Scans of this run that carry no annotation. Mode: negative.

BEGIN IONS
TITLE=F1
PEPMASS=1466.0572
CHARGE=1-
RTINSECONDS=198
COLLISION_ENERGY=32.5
121.0455 4
140.0105 10
155.0714 4
157.8049 4
196.0360 4
240.2251 4
255.2333 35
281.2486 100
283.2636 6
301.2178 20
303.2333 38
329.2475 20
359.0671 4
452.2782 7
462.2944 6
594.1876 5
616.0040 5
696.1929 4
716.5269 12
742.5433 5
748.5303 18
901.4493 6
1000.5327 5
1166.7014 6
END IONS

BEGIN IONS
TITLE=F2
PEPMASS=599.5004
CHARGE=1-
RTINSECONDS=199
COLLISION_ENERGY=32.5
59.0122 5
61.9868 100
END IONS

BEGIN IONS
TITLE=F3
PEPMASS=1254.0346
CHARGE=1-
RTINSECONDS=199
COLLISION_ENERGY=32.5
255.2325 41
281.2485 100
518.8558 6
523.0076 6
554.0174 6
622.9967 6
716.5253 19
1017.8157 7
END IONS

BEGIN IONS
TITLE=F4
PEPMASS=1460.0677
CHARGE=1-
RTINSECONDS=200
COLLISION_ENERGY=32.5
104.9861 8
145.8389 7
184.9534 8
255.2336 18
279.2336 14
281.2484 100
700.5170 11
716.5313 11
841.6235 11
END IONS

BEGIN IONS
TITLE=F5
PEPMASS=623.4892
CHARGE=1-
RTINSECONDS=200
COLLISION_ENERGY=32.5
59.0123 100
END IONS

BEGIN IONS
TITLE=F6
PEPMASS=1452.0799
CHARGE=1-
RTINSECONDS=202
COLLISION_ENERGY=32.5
123.9265 8
180.1537 9
255.2329 29
281.2481 100
282.2518 28
303.2330 98
304.2361 26
418.2712 10
464.3165 15
531.6613 10
631.9819 8
635.5816 10
700.5275 18
750.5302 13
751.5482 11
925.0773 9
1334.5459 13
END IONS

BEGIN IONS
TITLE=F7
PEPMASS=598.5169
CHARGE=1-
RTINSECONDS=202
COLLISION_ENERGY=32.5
59.0122 8
61.9867 100
END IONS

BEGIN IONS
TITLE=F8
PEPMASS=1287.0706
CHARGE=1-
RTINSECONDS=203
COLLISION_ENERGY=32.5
239.9212 5
259.2427 7
271.2878 5
303.2329 100
331.2665 6
464.3125 18
750.5460 24
1191.3171 7
END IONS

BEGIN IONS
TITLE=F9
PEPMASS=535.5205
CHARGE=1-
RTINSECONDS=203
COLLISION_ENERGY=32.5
59.0122 43
105.1188 6
174.0436 5
218.7637 5
254.2505 11
294.3119 6
297.2910 100
380.7765 5
475.3863 22
521.1229 6
525.0329 5
535.5208 45
END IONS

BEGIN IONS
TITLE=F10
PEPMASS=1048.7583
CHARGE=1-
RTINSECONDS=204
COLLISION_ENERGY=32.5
78.9574 28
96.9680 4
152.9946 44
283.2642 100
303.2329 22
419.2573 33
437.2666 14
439.2256 5
723.4984 17
END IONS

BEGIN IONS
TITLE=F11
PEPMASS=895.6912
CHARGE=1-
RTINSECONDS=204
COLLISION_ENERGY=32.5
78.9574 100
168.0420 79
169.1519 4
320.2535 4
339.3596 4
448.0978 4
458.0831 4
546.1823 4
821.6548 69
END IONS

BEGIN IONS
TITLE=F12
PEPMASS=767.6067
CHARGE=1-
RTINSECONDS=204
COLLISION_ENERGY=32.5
78.9574 97
140.0103 100
283.2631 8
284.2681 9
303.2326 20
304.2359 26
331.2641 14
332.2690 12
492.7059 7
767.6085 36
END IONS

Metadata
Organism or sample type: Homo sapiens
Instrument: Thermo Q Exactive Orbitrap
Study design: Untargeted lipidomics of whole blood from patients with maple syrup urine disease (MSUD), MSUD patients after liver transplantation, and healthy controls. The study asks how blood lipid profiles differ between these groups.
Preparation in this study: 10 uL whole blood extracted with 90 uL cold methanol, vortexed, centrifuged. Reversed-phase C18 (Kinetex), Q Exactive Orbitrap, positive and negative modes, full MS 125-1500 m/z, top 10 data-dependent MS2.
Material: whole blood
Extract: methanol
Clinical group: maple syrup urine disease
Method: reversed-phase C18, negative mode
Dataset: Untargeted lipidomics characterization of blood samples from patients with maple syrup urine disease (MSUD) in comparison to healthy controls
